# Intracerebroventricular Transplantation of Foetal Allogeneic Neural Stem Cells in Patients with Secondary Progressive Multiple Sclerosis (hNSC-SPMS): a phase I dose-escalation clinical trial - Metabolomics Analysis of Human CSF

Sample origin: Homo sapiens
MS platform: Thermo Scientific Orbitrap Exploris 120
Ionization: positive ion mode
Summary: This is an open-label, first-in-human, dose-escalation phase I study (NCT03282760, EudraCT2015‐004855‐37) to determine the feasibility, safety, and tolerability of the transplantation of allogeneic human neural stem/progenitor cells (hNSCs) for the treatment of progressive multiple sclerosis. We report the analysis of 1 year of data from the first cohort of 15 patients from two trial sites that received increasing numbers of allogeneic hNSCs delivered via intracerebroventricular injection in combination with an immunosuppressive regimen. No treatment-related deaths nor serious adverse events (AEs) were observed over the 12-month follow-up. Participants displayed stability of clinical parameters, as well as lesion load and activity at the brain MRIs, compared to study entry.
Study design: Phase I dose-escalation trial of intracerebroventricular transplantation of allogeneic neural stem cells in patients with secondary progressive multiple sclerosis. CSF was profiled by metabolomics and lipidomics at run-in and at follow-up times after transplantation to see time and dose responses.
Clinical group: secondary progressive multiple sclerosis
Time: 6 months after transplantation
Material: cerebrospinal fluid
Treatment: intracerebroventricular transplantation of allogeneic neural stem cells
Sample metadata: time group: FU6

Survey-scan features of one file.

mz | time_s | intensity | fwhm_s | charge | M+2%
268.1883 | 127 | 7.6e4 | 1 | - | -
229.1799 | 127 | 6.4e4 | 1 | - | -
391.2092 | 127 | 6.4e4 | 3 | - | -
285.2061 | 127 | 4.1e4 | 8 | - | -
273.2424 | 127 | 4.1e4 | 6 | - | -
159.9691 | 127 | 4.1e5 | 1 | - | -
191.1642 | 127 | 1.2e5 | 1 | - | -
498.9015 | 127 | 6.5e5 | 1 | 1 | -
270.9777 | 127 | 6.5e5 | 1 | - | -
218.9198 | 127 | 3.8e5 | 1 | - | -
566.8889 | 127 | 3.0e5 | 1 | - | -
352.8976 | 127 | 3.0e5 | 1 | - | -
440.8693 | 127 | 2.7e5 | 1 | - | -
420.8851 | 127 | 2.6e5 | 3 | - | -
372.8818 | 127 | 2.6e5 | 1 | - | -
758.5699 | 127 | 1.9e5 | 11 | 1 | -
540.8897 | 127 | 1.6e5 | 6 | - | -
181.9883 | 127 | 1.5e5 | 1 | - | -
634.8767 | 127 | 1.5e5 | 2 | - | -
488.8727 | 127 | 1.5e5 | 2 | - | -
780.5517 | 127 | 1.5e5 | 1 | - | -
377.0234 | 127 | 1.4e5 | 1 | - | -
474.9400 | 127 | 1.2e5 | 1 | - | -
702.8642 | 127 | 1.2e5 | 2 | - | -
472.9022 | 127 | 1.2e5 | 6 | - | -
786.6016 | 127 | 1.2e5 | 12 | 1 | -
508.8570 | 127 | 1.1e5 | 1 | - | -
284.9101 | 127 | 1.1e5 | 1 | - | -
120.9874 | 127 | 1.0e5 | 1 | - | -
406.9525 | 127 | 1.0e5 | 1 | - | -
209.9461 | 127 | 9.6e4 | 2 | - | -
139.9633 | 127 | 9.5e4 | 1 | - | -
808.5841 | 127 | 9.3e4 | 1 | 1 | -
384.9629 | 127 | 8.9e4 | 1 | - | -
139.1118 | 127 | 8.1e4 | 2 | - | -
422.8822 | 127 | 7.5e4 | 5 | - | -
768.5881 | 127 | 7.3e4 | 2 | - | -
162.9070 | 127 | 6.6e4 | 2 | - | -
542.9280 | 127 | 6.3e4 | 2 | - | -
482.8578 | 127 | 6.3e4 | 2 | - | -
